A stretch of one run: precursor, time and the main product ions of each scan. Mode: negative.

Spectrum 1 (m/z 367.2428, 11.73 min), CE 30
240.0224 14
217.0013 84
202.9867 100
174.9915 19

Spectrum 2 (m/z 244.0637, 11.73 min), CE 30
184.0421 100
166.0321 7

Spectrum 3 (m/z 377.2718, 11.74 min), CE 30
197.1183 42
197.0964 100
128.2295 16
82.3441 15
75.5946 19
73.7530 16
70.4616 17

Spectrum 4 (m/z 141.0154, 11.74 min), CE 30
98.5156 97
94.0808 94
83.4492 100
70.2777 82

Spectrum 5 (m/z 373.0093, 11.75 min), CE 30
331.2667 25
197.1949 8
141.0515 3
141.0154 68
126.9997 100

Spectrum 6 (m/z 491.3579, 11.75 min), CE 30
409.2415 58
391.2340 100
364.1399 42
203.2178 48
106.1448 40

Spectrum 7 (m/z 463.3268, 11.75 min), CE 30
403.3059 100
331.2673 20
304.1964 11
217.0017 80
155.1604 8

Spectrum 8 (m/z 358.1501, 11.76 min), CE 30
298.1288 34
184.0421 100
166.0315 10

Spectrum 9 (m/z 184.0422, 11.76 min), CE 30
184.0422 100
182.0269 3
166.0861 1
166.0318 10
148.0205 1
94.9789 4
78.9841 1
76.9684 6

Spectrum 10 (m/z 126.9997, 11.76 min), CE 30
116.9674 100
110.8055 95

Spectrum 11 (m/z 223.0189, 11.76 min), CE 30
141.0154 100
99.0051 4

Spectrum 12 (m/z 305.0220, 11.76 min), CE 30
141.0154 100

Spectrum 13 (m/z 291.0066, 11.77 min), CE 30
198.0676 5
141.0154 45
126.9997 100

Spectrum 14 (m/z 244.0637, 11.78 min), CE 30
184.0422 100
166.0314 11

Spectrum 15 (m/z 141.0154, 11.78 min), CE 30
125.7359 94
81.8401 100
79.9474 97

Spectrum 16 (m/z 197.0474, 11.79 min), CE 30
154.9460 20
129.0546 14
115.0751 100
115.0388 27
93.9324 14

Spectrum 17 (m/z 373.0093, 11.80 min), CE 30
331.2662 14
141.0154 67
126.9997 100

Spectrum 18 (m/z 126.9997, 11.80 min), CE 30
124.0237 93
123.3759 96
119.0670 100

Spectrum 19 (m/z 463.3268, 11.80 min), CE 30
403.3054 100
331.2654 7
295.1687 6
254.8391 6
217.0024 49
174.9900 7

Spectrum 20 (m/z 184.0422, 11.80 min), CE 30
184.0422 100
182.0260 3
166.0859 1
166.0316 10
164.0163 1
94.9792 4
87.0073 1
78.9839 1
76.9685 5

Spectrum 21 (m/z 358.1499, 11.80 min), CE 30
298.1292 46
203.2028 3
184.0422 100
166.0313 17

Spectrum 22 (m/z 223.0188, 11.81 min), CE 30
141.0522 3
141.0154 100
99.0048 3

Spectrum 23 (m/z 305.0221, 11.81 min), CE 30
141.0154 100

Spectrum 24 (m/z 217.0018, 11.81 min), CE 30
217.0019 71
174.9911 100
156.9421 4
132.9806 4

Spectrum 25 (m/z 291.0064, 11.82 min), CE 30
141.0153 44
126.9997 100

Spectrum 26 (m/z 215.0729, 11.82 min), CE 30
215.0726 100
196.9926 3
172.9571 5
159.0092 1
154.9459 25
149.1154 11
147.0996 5
143.9991 1
142.9956 1
138.0376 1
93.0520 2
92.0490 1

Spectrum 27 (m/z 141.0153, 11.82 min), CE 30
82.4974 100
77.1332 97

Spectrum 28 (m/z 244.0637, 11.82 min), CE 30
184.0422 100
166.0315 8

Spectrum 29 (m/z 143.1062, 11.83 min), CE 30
143.1062 100
137.1717 8
75.0069 9

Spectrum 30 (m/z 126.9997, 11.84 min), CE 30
102.2057 84
90.8834 100
72.1190 98
72.0265 94

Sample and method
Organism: Homo sapiens
Instrument: Thermo Q Exactive Plus Orbitrap
This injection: material: jejunum lumen supernatant; time: time point 1; method: CSH, negative mode; factor: Time point 1
Study: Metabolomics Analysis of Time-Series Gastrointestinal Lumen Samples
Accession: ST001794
